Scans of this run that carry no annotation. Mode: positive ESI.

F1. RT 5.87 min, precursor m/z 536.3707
> 104.1056|1000
> 132.1012|619
> 290.8860|515
> 254.0868|480
> 408.8412|463
> 179.0740|416
> 534.2672|393
> 369.1816|387
> 365.2345|370
> 234.1468|364
> 123.0850|359
> 178.1072|359
> 223.1425|359
> 336.8896|359
> 281.9006|347
> 517.3587|347
> 469.8324|341
> 281.1359|335
> 389.0313|329
> 257.1158|324
> 348.8882|312
> 307.1520|306
> 335.1422|306
> 109.1018|301
> 295.1546|301
> 418.3565|295
> 163.0673|289
> 320.1928|289
> 475.2053|289
> 255.1283|277
> 133.1065|272
> 251.0851|272
> 334.8908|272
> 533.3071|272
> 420.3453|266
> 315.2054|260

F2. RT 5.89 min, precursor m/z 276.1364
> 131.0016|1000
> 149.0134|493
> 105.0694|413
> 156.0376|372
> 147.0321|226
> 227.0259|217
> 142.0625|195
> 191.0221|195
> 204.0241|179
> 203.0195|173
> 119.0878|166
> 173.0114|148
> 98.9744|139
> 124.9878|130
> 201.0545|128
> 116.9332|125
> 95.0843|121
> 112.9911|121
> 229.0770|121
> 182.9971|117
> 150.0103|116
> 184.0053|116
> 201.0105|114
> 133.0952|112
> 177.0106|112
> 116.1554|110
> 128.9809|107
> 212.0613|107
> 97.0648|105
> 107.0842|105
> 151.1092|105
> 210.9585|105
> 121.0951|103
> 158.0844|103
> 186.0970|103
> 211.9830|103

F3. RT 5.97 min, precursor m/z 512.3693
> 104.1075|1000
> 349.8360|244
> 132.0975|215
> 105.1150|208
> 339.1758|190
> 123.0781|179
> 437.0987|179
> 376.8991|164
> 437.2774|164
> 109.1036|148
> 238.1619|148
> 335.2070|145
> 213.0674|143
> 140.1424|140
> 165.0553|140
> 238.0574|140
> 442.8173|138
> 342.8693|135
> 381.2272|135
> 392.1771|132
> 393.1966|132
> 211.1226|130
> 213.1255|130
> 236.1330|130
> 287.0929|130
> 109.9722|127
> 183.0611|127
> 441.1939|127
> 430.1404|122
> 125.0532|119
> 253.1069|119
> 239.0934|117
> 329.1569|117
> 412.3326|117
> 378.8528|114
> 477.3499|114

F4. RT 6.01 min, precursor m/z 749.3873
> 569.2771|1000
> 288.9212|792
> 437.1874|766
> 574.7651|740
> 665.8362|740
> 432.4277|727
> 526.8044|675
> 747.4155|597
> 387.1071|571
> 473.1261|571
> 550.8155|571
> 615.2805|558
> 640.8151|558
> 636.8614|493
> 449.0853|480
> 587.8017|480
> 590.7776|480
> 281.1331|467
> 351.1825|467
> 587.9465|467
> 567.7302|428
> 693.7037|428
> 680.4070|403
> 374.9366|376
> 665.7746|376
> 716.3196|350
> 447.2568|338
> 644.7608|338
> 648.3284|338
> 676.7780|338
> 496.7996|325
> 656.7879|273
> 347.4196|195

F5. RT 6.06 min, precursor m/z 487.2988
> 124.0806|1000
> 104.0886|957
> 391.2131|942
> 344.0947|927
> 175.0357|913
> 291.1340|913
> 323.0518|841
> 373.8770|841
> 350.8725|797
> 375.2864|797
> 428.8711|797
> 422.8094|768
> 427.0966|754
> 374.8551|724
> 135.0006|696
> 187.1528|681
> 308.3636|681
> 464.9921|681
> 485.2493|681
> 183.0723|652
> 197.1216|638
> 243.1329|638
> 451.8047|638
> 303.8857|565
> 353.1838|536
> 275.1319|522
> 403.2351|522
> 409.8963|522
> 313.8713|507
> 485.2887|507
> 201.1573|493
> 307.8781|493
> 239.1617|449
> 281.8739|449
> 213.1522|435
> 469.2848|377

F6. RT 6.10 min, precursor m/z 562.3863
> 562.3781|1000
> 104.1071|512
> 132.1014|221
> 178.1113|122
> 105.1104|76
> 252.1428|71
> 179.1137|52
> 277.1341|48
> 398.8392|46
> 501.2864|44
> 501.1288|42
> 356.2274|40
> 107.1112|40
> 475.2186|40
> 373.2462|39
> 430.8394|39
> 247.1713|38
> 303.1577|38
> 321.1766|38
> 457.2399|38
> 550.2310|38
> 303.1958|37
> 283.1418|36
> 140.1404|35
> 348.4016|35
> 494.8181|35
> 133.1043|34
> 153.0923|34
> 345.6581|34
> 119.0864|34
> 206.0302|33
> 288.9107|32
> 560.2806|32
> 415.2849|32
> 376.8962|31
> 430.3190|31

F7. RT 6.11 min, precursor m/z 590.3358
> 531.2540|1000
> 533.2363|369
> 104.1067|280
> 532.2565|274
> 146.9841|226
> 288.9851|213
> 303.1577|207
> 433.8063|194
> 422.1141|191
> 227.0931|178
> 95.0959|172
> 287.0869|172
> 238.1103|169
> 280.9926|169
> 239.1264|166
> 431.9389|166
> 501.1733|162
> 158.9638|159
> 249.9135|159
> 429.2092|159
> 156.0913|156
> 431.2773|156
> 497.1050|156
> 345.1588|153
> 407.2608|153
> 235.1346|150
> 271.1128|146
> 534.2433|143
> 356.9038|140
> 493.8181|134
> 179.1007|127
> 228.1831|127
> 335.1897|124
> 455.8239|124
> 385.2684|121
> 387.2906|121

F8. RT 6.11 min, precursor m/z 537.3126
> 251.1326|1000
> 451.8175|880
> 235.1285|867
> 279.1474|827
> 321.1766|813
> 381.8152|760
> 390.9455|760
> 412.2205|760
> 137.0175|747
> 376.8885|747
> 211.1376|733
> 237.1102|733
> 253.1392|720
> 161.1316|707
> 205.0857|693
> 371.1806|680
> 122.0979|667
> 533.0985|667
> 516.2324|653
> 191.0279|640
> 252.9873|627
> 132.1256|614
> 177.0849|614
> 303.1577|600
> 367.0969|600
> 421.1129|600
> 184.0755|587
> 350.8986|587
> 459.8395|587
> 124.0496|573
> 305.2056|560
> 376.2050|547
> 376.2513|547
> 409.1875|547
> 341.1441|534
> 517.3453|534

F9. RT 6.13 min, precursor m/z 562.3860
> 104.1088|1000
> 545.3813|599
> 132.1058|541
> 366.1323|454
> 288.9298|390
> 206.1241|384
> 501.2751|378
> 504.8237|366
> 434.1664|361
> 178.1111|337
> 408.8609|337
> 132.0976|332
> 259.1395|320
> 465.2876|308
> 252.1418|302
> 298.8723|297
> 518.3772|297
> 296.1159|279
> 429.0684|279
> 337.9421|273
> 434.8716|273
> 303.1988|267
> 375.2477|262
> 280.1288|256
> 317.2046|256
> 361.1267|244
> 91.0525|238
> 223.0859|233
> 356.8883|233
> 443.0105|233
> 331.1969|227
> 357.9041|227
> 539.1666|221
> 437.2529|215
> 133.0949|209
> 109.0975|204

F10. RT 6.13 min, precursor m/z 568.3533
> 104.1075|1000
> 184.0733|887
> 385.2678|287
> 455.4919|248
> 161.1323|216
> 450.1390|200
> 277.1058|197
> 105.1102|190
> 319.1926|187
> 325.1617|177
> 275.1646|174
> 323.1050|174
> 354.1340|174
> 123.0783|171
> 295.1851|171
> 551.3326|171
> 249.1524|161
> 279.9356|155
> 505.3425|152
> 185.0786|148
> 366.8409|145
> 177.0847|142
> 294.9048|139
> 431.2271|135
> 158.9636|132
> 300.0639|132
> 565.3695|132
> 525.2327|129
> 400.2707|126
> 369.0130|123
> 445.2669|123
> 105.0694|119
> 295.9515|119
> 484.8016|113
> 491.2512|113
> 373.1996|110

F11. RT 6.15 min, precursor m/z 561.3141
> 335.2149|1000
> 305.1462|984
> 537.0802|984
> 104.1028|951
> 323.8533|951
> 148.0858|935
> 307.2287|918
> 387.0514|918
> 111.0834|902
> 338.0338|853
> 404.8390|853
> 415.2968|836
> 480.9927|836
> 107.9676|787
> 339.1874|787
> 377.1974|787
> 221.1225|771
> 364.9226|771
> 224.1425|754
> 235.1345|738
> 289.1811|738
> 294.1775|738
> 347.2210|738
> 263.1630|705
> 524.1982|705
> 297.1272|689
> 505.8082|689
> 220.9421|623
> 293.1646|607
> 339.1288|607
> 358.9367|607
> 363.2517|607
> 502.8138|607
> 517.2997|607
> 360.8395|590
> 559.2773|590

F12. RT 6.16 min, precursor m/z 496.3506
> 184.0740|1000
> 313.2780|242
> 494.2733|164
> 253.1454|162
> 131.0936|155
> 380.9171|148
> 251.1608|143
> 140.9496|139
> 367.8596|139
> 205.0513|136
> 351.9056|134
> 493.3048|134
> 298.9309|131
> 340.3576|129
> 366.1364|129
> 377.2128|129
> 396.9294|124
> 124.0828|120
> 342.8921|120
> 186.0788|115
> 179.0500|113
> 208.0632|113
> 263.8900|110
> 249.1841|108
> 112.9919|106
> 394.4552|106
> 308.2307|103
> 343.2090|103
> 377.9128|101
> 437.1783|101
> 186.1711|99
> 353.2434|99
> 318.9546|94
> 335.1202|94
> 255.1315|92
> 107.9656|85

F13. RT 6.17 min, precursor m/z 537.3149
> 395.8125|1000
> 197.1608|929
> 320.1468|929
> 213.1174|914
> 313.9067|871
> 136.1198|828
> 298.9003|814
> 429.2341|800
> 119.0821|786
> 216.9258|786
> 278.1409|771
> 469.1773|771
> 387.3573|757
> 479.3405|728
> 407.8241|714
> 104.1090|700
> 105.0717|700
> 219.0119|700
> 375.2575|700
> 235.1317|686
> 371.9287|686
> 226.9493|671
> 303.2409|671
> 135.0030|657
> 432.8660|657
> 221.1050|643
> 435.3083|643
> 469.8284|643
> 223.1279|628
> 235.0584|628
> 321.1795|628
> 169.1048|600
> 473.3247|600
> 181.0798|586
> 199.1527|586
> 251.1610|586

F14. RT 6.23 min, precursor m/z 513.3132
> 128.0782|1000
> 123.0386|833
> 421.8195|809
> 366.1631|797
> 369.0745|774
> 353.1500|750
> 155.1081|738
> 511.2566|738
> 210.1266|726
> 124.1138|702
> 424.8291|654
> 209.0720|619
> 382.3946|619
> 121.0621|607
> 250.1022|607
> 262.1181|595
> 459.2547|583
> 261.2263|560
> 282.1178|560
> 333.1522|560
> 362.8612|560
> 369.1701|548
> 288.9646|536
> 499.1657|536
> 296.0545|512
> 334.9053|512
> 468.9872|512
> 507.2371|500
> 510.3076|488
> 227.1350|476
> 496.7586|476
> 510.3480|464
> 423.2063|452
> 439.0737|452
> 488.7053|452
> 223.1039|417

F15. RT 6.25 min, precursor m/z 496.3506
> 184.0742|1000
> 104.1075|315
> 185.0782|147
> 313.2739|77
> 186.0824|71
> 478.3286|65
> 419.2549|55
> 166.0634|54
> 310.1350|50
> 384.8159|50
> 383.8210|49
> 105.1105|48
> 230.9182|47
> 125.0052|46
> 139.0778|44
> 342.2077|44
> 347.1773|44
> 168.9445|43
> 475.3103|43
> 361.1655|42
> 437.3665|41
> 321.2341|40
> 364.7941|40
> 292.9062|40
> 269.1362|39
> 283.0718|39
> 309.1614|39
> 493.3854|39
> 268.9711|37
> 314.2837|37
> 291.0529|36
> 389.8607|36
> 434.0473|36
> 259.1082|35
> 309.1341|35
> 409.2525|35

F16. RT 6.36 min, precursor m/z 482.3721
> 104.1067|1000
> 184.0735|481
> 480.3206|232
> 482.3670|212
> 124.9986|194
> 394.8741|154
> 440.2169|134
> 185.0729|129
> 286.8809|129
> 219.2561|127
> 366.8563|127
> 216.9254|125
> 123.0673|122
> 201.1232|118
> 224.0679|116
> 396.8857|114
> 334.8833|111
> 124.0827|109
> 308.2864|109
> 121.0664|105
> 240.9097|105
> 129.9839|102
> 243.9992|102
> 308.1432|102
> 421.2050|102
> 422.3263|100
> 202.1123|96
> 422.2135|94
> 217.1893|91
> 421.2840|91
> 265.1781|89
> 480.3551|89
> 317.0877|87
> 155.0089|80
> 226.0204|80
> 458.9474|80

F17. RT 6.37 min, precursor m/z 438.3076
> 266.2822|1000
> 284.2923|278
> 370.9233|230
> 391.1890|217
> 155.0098|210
> 274.9006|207
> 361.2481|203
> 224.2348|197
> 241.1383|197
> 334.9052|193
> 265.3045|190
> 357.1406|186
> 257.0805|183
> 347.2877|180
> 365.2685|180
> 153.0527|173
> 372.8499|173
> 387.1648|173
> 159.1192|169
> 306.8624|169
> 309.8924|169
> 421.2554|169
> 162.9173|166
> 301.1716|166
> 163.1053|163
> 235.0947|163
> 420.2920|163
> 267.2826|159
> 339.0993|159
> 281.1324|156
> 402.8431|156
> 237.0272|153
> 318.2192|153
> 232.0289|149
> 276.9270|149
> 390.1466|149

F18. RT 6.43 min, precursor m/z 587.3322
> 487.5484|1000
> 151.0697|847
> 295.1850|833
> 180.0632|820
> 494.5693|750
> 353.1534|722
> 345.2211|708
> 179.0951|694
> 278.9608|694
> 363.2210|680
> 571.3189|680
> 341.1582|639
> 477.7504|625
> 525.0958|625
> 363.8737|611
> 237.1129|597
> 245.0946|597
> 249.0486|583
> 500.8117|527
> 255.1725|486
> 527.2048|472
> 475.1961|458
> 417.1438|444
> 315.0001|430
> 505.7899|430
> 437.2694|417
> 473.1246|417
> 484.1488|403
> 391.3345|389
> 539.2034|389
> 393.2304|375
> 426.2779|375
> 367.9356|361
> 372.9150|361
> 269.1890|305
> 302.0805|264

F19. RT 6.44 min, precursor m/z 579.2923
> 353.2664|1000
> 354.2697|244
> 448.1313|146
> 458.8406|136
> 341.0540|134
> 363.2590|134
> 355.2733|126
> 302.1497|124
> 291.1543|122
> 115.0382|114
> 212.9834|112
> 296.8697|110
> 399.1963|110
> 230.9910|108
> 395.2892|108
> 300.9228|106
> 407.2046|106
> 441.2904|106
> 277.1754|104
> 453.2858|104
> 249.0052|102
> 367.2183|102
> 407.1778|102
> 206.9363|100
> 320.1212|98
> 321.1761|94
> 163.1383|91
> 579.2985|91
> 123.0385|89
> 519.2429|89
> 577.3660|89
> 283.0073|85
> 280.1953|83
> 382.1568|83
> 413.1618|83
> 193.0768|81

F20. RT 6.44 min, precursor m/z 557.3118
> 313.2721|1000
> 239.2411|750
> 314.2780|314
> 333.3044|215
> 143.0316|212
> 139.1554|195
> 110.1059|189
> 467.0062|189
> 293.2563|177
> 127.1586|172
> 132.1071|172
> 489.1757|169
> 257.2486|166
> 337.1267|160
> 275.2603|154
> 367.1573|154
> 315.1873|151
> 486.8192|151
> 325.9084|148
> 489.2197|148
> 191.0028|140
> 237.1527|140
> 351.1404|140
> 298.0127|134
> 331.3018|131
> 137.1315|128
> 200.9820|128
> 351.8717|128
> 316.2836|125
> 95.0880|122
> 385.0880|122
> 109.0996|116
> 485.2354|116
> 257.3102|113
> 262.1468|113
> 171.1759|110

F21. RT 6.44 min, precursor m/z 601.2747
> 270.9911|1000
> 194.0736|984
> 404.1822|984
> 598.3070|901
> 399.1884|853
> 293.0518|803
> 211.0852|787
> 393.2620|787
> 501.8187|770
> 152.0816|754
> 279.2267|754
> 370.2297|754
> 171.1030|737
> 225.0788|721
> 259.0754|705
> 431.2849|689
> 247.1146|672
> 369.1697|672
> 599.2560|672
> 423.3041|656
> 383.2235|639
> 447.2428|639
> 161.0681|606
> 357.2266|590
> 397.2186|590
> 399.2878|557
> 474.2595|557
> 129.1185|524
> 424.8451|524
> 447.2806|508
> 497.3127|508
> 409.2794|492
> 434.9130|492
> 404.3102|295

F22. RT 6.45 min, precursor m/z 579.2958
> 353.2669|1000
> 354.2711|254
> 185.1109|196
> 411.8869|194
> 249.0037|188
> 388.3524|173
> 186.2173|170
> 249.0300|167
> 230.9924|165
> 293.1713|157
> 541.3409|157
> 355.2774|154
> 357.1555|154
> 133.0904|152
> 341.0578|149
> 363.0431|149
> 522.2225|149
> 173.1266|147
> 502.2561|144
> 279.1226|141
> 418.2301|141
> 421.1779|139
> 425.2680|139
> 446.2756|139
> 491.3441|139
> 505.2757|136
> 174.9119|134
> 561.2698|134
> 212.9879|131
> 307.1519|131
> 175.1462|128
> 160.9723|123
> 424.1934|123
> 462.2900|123
> 492.2444|123
> 499.2056|123

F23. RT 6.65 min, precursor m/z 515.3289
> 175.1122|1000
> 512.3242|770
> 455.8411|757
> 415.2811|743
> 163.1539|730
> 330.0901|730
> 440.1508|730
> 485.2934|690
> 355.1503|676
> 381.2206|676
> 104.1069|649
> 456.4022|649
> 439.8502|622
> 135.0007|608
> 343.2095|608
> 399.2130|608
> 139.1128|595
> 186.0464|595
> 161.0988|581
> 230.9453|581
> 452.0038|581
> 331.1540|568
> 373.2310|554
> 296.8909|541
> 417.2260|514
> 199.0629|500
> 277.1759|473
> 513.2391|432
> 251.1421|392
> 347.2326|392
> 381.2905|324
> 509.6654|324
> 307.2465|311
> 356.9077|216
> 513.5533|216

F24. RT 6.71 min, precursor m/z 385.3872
> 324.3251|1000
> 325.3311|335
> 158.0217|106
> 385.3817|88
> 299.2307|85
> 302.9013|69
> 290.8998|68
> 133.0744|65
> 277.1692|64
> 383.3021|64
> 151.1483|63
> 259.9062|63
> 336.8606|62
> 319.1966|59
> 294.9052|55
> 328.1367|55
> 383.2515|55
> 329.2444|54
> 332.2050|51
> 324.1115|50
> 246.9149|42
> 318.2586|41
> 304.9136|32
> 306.2286|31
> 319.9793|26
> 329.6743|23
> 327.2181|22

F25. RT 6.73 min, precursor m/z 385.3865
> 324.3260|1000
> 325.3309|324
> 326.3407|100
> 168.0761|97
> 324.2545|96
> 96.0882|90
> 338.1912|89
> 179.1512|86
> 349.2822|83
> 304.8994|78
> 329.3416|77
> 237.8614|76
> 276.8874|76
> 259.0596|73
> 259.9765|73
> 238.9461|71
> 95.0977|70
> 106.0059|70
> 133.1019|68
> 160.1150|68
> 119.0863|67
> 319.1964|67
> 152.1505|65
> 186.0163|65
> 327.1242|64
> 352.8957|61
> 147.1187|60
> 320.9303|57
> 296.8768|55
> 324.8892|54
> 207.9483|52
> 295.1100|52
> 218.0349|51
> 253.0599|51
> 267.9987|51
> 151.0772|49

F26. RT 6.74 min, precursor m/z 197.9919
> 138.9525|1000
> 174.9737|396
> 194.9102|211
> 122.9462|208
> 140.9584|208
> 123.0165|204
> 156.9632|204
> 176.9799|195
> 158.9662|192
> 139.9543|185
> 148.9541|172
> 193.9850|169
> 157.9641|166
> 175.9689|166
> 135.9410|134
> 114.0925|115

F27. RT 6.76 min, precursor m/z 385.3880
> 324.3231|1000
> 325.3290|301
> 326.3335|192
> 243.1418|136
> 319.1888|120
> 277.9176|103
> 124.0449|101
> 121.0619|97
> 242.9215|97
> 270.1006|97
> 242.1993|91
> 267.1162|80
> 209.0948|74
> 326.2174|70
> 324.8959|62
> 223.1690|60
> 330.7477|60
> 113.0616|58
> 326.3648|58
> 323.2264|54
> 331.4068|47
> 269.0485|43
> 325.1866|43
> 324.7955|41

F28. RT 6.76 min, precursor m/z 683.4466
> 638.1104|1000
> 534.7759|965
> 536.1851|931
> 529.7804|913
> 215.1263|896
> 332.0919|879
> 408.8204|879
> 410.1736|776
> 492.1600|776
> 158.9710|759
> 309.1394|759
> 351.1888|759
> 410.8712|759
> 563.8890|759
> 571.0905|741
> 627.3126|707
> 513.7834|655
> 555.8132|655
> 353.1682|638
> 480.9703|621
> 250.1176|586
> 460.8719|569
> 512.7419|569
> 555.1754|569
> 681.4412|569
> 519.1731|552
> 650.2227|552
> 540.2389|483
> 681.3030|466
> 599.9192|396
> 196.0971|327
> 547.0321|327
> 319.1960|276

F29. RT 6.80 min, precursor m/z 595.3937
> 235.2044|1000
> 335.2546|960
> 135.0027|824
> 245.1257|811
> 240.0238|797
> 372.1774|797
> 270.3166|784
> 434.2574|770
> 367.1686|743
> 335.1162|730
> 380.0898|730
> 416.9039|730
> 496.8068|702
> 459.1689|676
> 489.8301|676
> 451.8348|649
> 593.3713|649
> 265.1002|635
> 315.1573|635
> 321.1082|581
> 392.8914|567
> 301.0850|554
> 358.9363|554
> 379.1785|554
> 378.8414|540
> 544.3822|527
> 551.1733|527
> 578.1271|527
> 453.2094|513
> 512.7556|500
> 222.1771|487
> 310.9090|487
> 473.3063|473
> 501.9211|473
> 576.3579|473
> 449.1344|459

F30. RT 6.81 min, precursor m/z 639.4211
> 487.8080|1000
> 321.1762|792
> 364.1776|792
> 460.8338|766
> 637.3197|766
> 261.2036|753
> 328.9371|714
> 389.2391|714
> 637.3721|701
> 334.1808|662
> 558.1480|650
> 293.1269|637
> 312.0508|637
> 372.1585|637
> 383.2393|611
> 467.8239|611
> 525.8122|611
> 295.8352|585
> 435.2619|585
> 461.8469|571
> 476.3162|571
> 532.9967|559
> 361.1419|545
> 454.8296|545
> 301.1370|533
> 365.1429|520
> 541.2291|520
> 556.8182|507
> 595.7495|507
> 581.2756|494
> 623.3914|494
> 381.2549|481
> 456.2016|481
> 612.7885|481
> 393.2622|468
> 438.8525|455

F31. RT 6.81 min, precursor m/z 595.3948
> 593.3765|1000
> 270.3135|871
> 237.1436|731
> 283.1246|656
> 267.0546|623
> 175.0329|580
> 318.2369|570
> 511.9765|570
> 573.2855|570
> 249.1555|548
> 452.8412|537
> 319.2033|526
> 414.8384|516
> 592.2814|505
> 394.8661|495
> 251.9529|484
> 354.8722|473
> 467.2473|473
> 555.1476|473
> 301.1336|451
> 503.3314|451
> 414.9601|430
> 533.2725|430
> 154.0984|419
> 340.1152|408
> 436.2673|408
> 562.3829|398
> 593.4880|398
> 137.0593|387
> 253.1769|387
> 293.2462|376
> 489.8011|376
> 255.1154|322
> 313.0676|322
> 323.2374|322
> 430.8801|322

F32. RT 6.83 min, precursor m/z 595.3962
> 309.2063|1000
> 251.0883|821
> 426.8456|821
> 472.4630|808
> 220.9391|757
> 240.0611|692
> 243.1701|667
> 158.9637|654
> 365.1926|628
> 409.1752|628
> 413.1866|603
> 457.2524|590
> 270.3173|577
> 307.1555|577
> 319.2177|577
> 593.2072|577
> 593.3527|577
> 279.1838|564
> 434.8886|564
> 402.8753|551
> 291.2289|539
> 420.7983|513
> 453.2016|513
> 249.1023|500
> 321.2156|500
> 333.1776|500
> 593.2751|500
> 378.9039|487
> 524.2758|487
> 479.1919|474
> 195.0648|462
> 308.9159|462
> 347.1321|462
> 456.7759|462
> 400.8606|449
> 400.9562|449

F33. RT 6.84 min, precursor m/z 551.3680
> 270.3175|1000
> 227.1140|741
> 333.1595|629
> 137.0524|611
> 423.1817|574
> 415.0455|537
> 549.2741|509
> 275.1516|481
> 219.2032|453
> 549.3488|444
> 279.1472|426
> 199.0907|417
> 514.7997|417
> 377.2670|407
> 345.2436|379
> 548.2671|379
> 299.9159|370
> 301.1476|361
> 453.7822|361
> 474.3553|361
> 503.2826|361
> 546.3489|361
> 432.3772|352
> 434.3036|352
> 391.1814|342
> 451.2675|342
> 438.9445|333
> 345.2806|324
> 411.1744|324
> 382.8345|315
> 271.1094|305
> 403.3388|296
> 531.1838|296
> 547.3914|296
> 549.3860|296
> 337.2367|278

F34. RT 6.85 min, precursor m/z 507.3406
> 253.1013|1000
> 336.2436|957
> 347.8372|942
> 319.1895|928
> 309.2065|870
> 377.2093|870
> 177.9945|812
> 320.2357|798
> 392.3476|798
> 379.2451|783
> 391.2210|768
> 287.1517|739
> 401.2195|725
> 352.9034|710
> 403.2831|681
> 171.0617|667
> 349.1970|667
> 420.8394|652
> 467.8159|652
> 288.9276|638
> 304.8823|638
> 346.2356|638
> 207.0971|609
> 505.3207|609
> 283.9460|580
> 322.8909|580
> 378.8499|565
> 404.7112|565
> 157.0201|551
> 344.8889|551
> 275.1551|536
> 321.2194|536
> 377.2402|536
> 423.2680|536
> 449.3082|536
> 234.2414|522

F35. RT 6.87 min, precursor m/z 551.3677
> 451.4834|1000
> 164.1034|954
> 465.2411|923
> 158.9663|908
> 309.0911|861
> 135.0374|846
> 160.9700|846
> 195.0677|846
> 333.1996|846
> 244.8988|831
> 354.8615|831
> 434.2707|831
> 195.0900|815
> 473.3853|815
> 270.3040|800
> 491.3225|800
> 200.9288|784
> 311.1167|784
> 535.3019|784
> 339.1437|769
> 365.8587|769
> 378.8810|739
> 412.8714|739
> 480.8492|739
> 549.3815|739
> 193.0826|723
> 517.3500|708
> 191.0685|692
> 371.1676|692
> 489.3923|692
> 301.1547|677
> 273.1385|661
> 329.2481|661
> 273.2075|646
> 385.2997|646
> 429.3082|646

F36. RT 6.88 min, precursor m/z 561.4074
> 561.4008|1000
> 307.1662|164
> 445.8642|160
> 292.1707|146
> 401.2634|139
> 129.9886|136
> 329.1397|134
> 374.9053|129
> 421.1702|129
> 261.1075|127
> 323.1055|127
> 491.3490|127
> 288.9209|120
> 457.8232|120
> 380.8747|117
> 428.7929|117
> 319.1824|115
> 360.9079|113
> 133.0905|110
> 293.1444|106
> 392.2136|106
> 403.1113|106
> 493.1550|106
> 215.8893|103
> 277.1825|101
> 297.1618|101
> 405.2198|101
> 277.1593|99
> 390.8157|99
> 391.2184|96
> 481.1110|94
> 559.3625|94
> 530.1572|92
> 319.1078|89
> 240.9254|87
> 402.2327|87

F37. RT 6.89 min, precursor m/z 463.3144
> 461.3167|1000
> 193.1103|973
> 425.8432|959
> 337.2589|877
> 107.9658|850
> 155.0711|795
> 145.0046|767
> 328.2666|767
> 415.0904|753
> 404.3470|740
> 111.0395|712
> 343.2057|712
> 270.2517|699
> 284.8589|699
> 391.1974|699
> 193.1933|685
> 405.2220|658
> 414.2677|658
> 292.2183|644
> 343.8253|644
> 287.8799|630
> 336.1523|630
> 350.2168|603
> 357.1746|603
> 356.2425|589
> 389.2985|589
> 433.1889|576
> 147.0150|562
> 377.2007|562
> 404.2429|562
> 159.1119|548
> 335.1752|548
> 352.0254|548
> 370.8931|548
> 410.8681|548
> 461.2704|548

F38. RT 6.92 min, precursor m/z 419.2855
> 320.1894|1000
> 154.0467|755
> 173.0980|670
> 137.1270|649
> 136.0733|617
> 362.2929|596
> 287.2083|585
> 172.1096|574
> 275.1617|574
> 149.0223|564
> 314.0829|543
> 399.2884|543
> 188.9157|532
> 300.9337|521
> 195.0983|511
> 293.1454|511
> 121.0643|479
> 302.8874|479
> 313.2898|479
> 417.2949|479
> 237.1040|468
> 109.0997|426
> 361.2784|426
> 325.8910|394
> 367.9057|394
> 236.9631|383
> 359.2516|383
> 382.9632|383
> 299.8678|351
> 305.2021|351
> 354.8502|319
> 322.8980|298
> 414.9524|298
> 212.9779|170

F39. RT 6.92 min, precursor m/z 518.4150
> 518.4111|1000
> 104.1077|651
> 132.1012|439
> 402.8475|192
> 307.2289|186
> 332.8872|174
> 117.1031|172
> 291.1985|169
> 414.2838|166
> 291.1544|163
> 359.8764|157
> 317.1306|154
> 171.0278|148
> 340.8684|142
> 319.1539|140
> 459.2251|140
> 500.3405|134
> 501.2579|134
> 191.0636|131
> 342.8960|131
> 237.1132|128
> 219.0943|125
> 301.9565|122
> 335.0804|119
> 388.8391|119
> 429.8031|119
> 450.6929|119
> 410.8559|110
> 253.1519|105
> 339.8770|105
> 360.9192|105
> 281.0993|102
> 401.2195|102
> 283.1317|90
> 398.1400|90
> 515.4233|76

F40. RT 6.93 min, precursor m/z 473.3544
> 167.0535|1000
> 233.1218|684
> 237.9537|684
> 105.0349|674
> 149.0903|674
> 311.9949|610
> 434.8722|610
> 458.2916|600
> 350.2018|589
> 381.2825|579
> 140.9851|537
> 338.2207|526
> 123.1160|484
> 323.1591|463
> 188.9212|453
> 276.8942|453
> 142.0719|442
> 471.3333|442
> 207.0770|432
> 287.0835|432
> 310.9201|432
> 293.2431|421
> 299.8644|421
> 315.1631|411
> 413.2677|379
> 211.0595|358
> 298.1403|305
> 389.1100|295
> 426.1799|284
> 317.1377|263
> 464.5158|189
> 331.0525|168

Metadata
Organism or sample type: Acropora yongei
Mass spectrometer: maXis
Preparation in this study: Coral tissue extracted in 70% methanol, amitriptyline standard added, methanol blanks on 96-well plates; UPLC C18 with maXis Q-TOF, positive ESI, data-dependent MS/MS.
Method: C18 UPLC, positive ESI, maXis Q-TOF
Material: coral tissue extract
Extract: 70% methanol
Dataset: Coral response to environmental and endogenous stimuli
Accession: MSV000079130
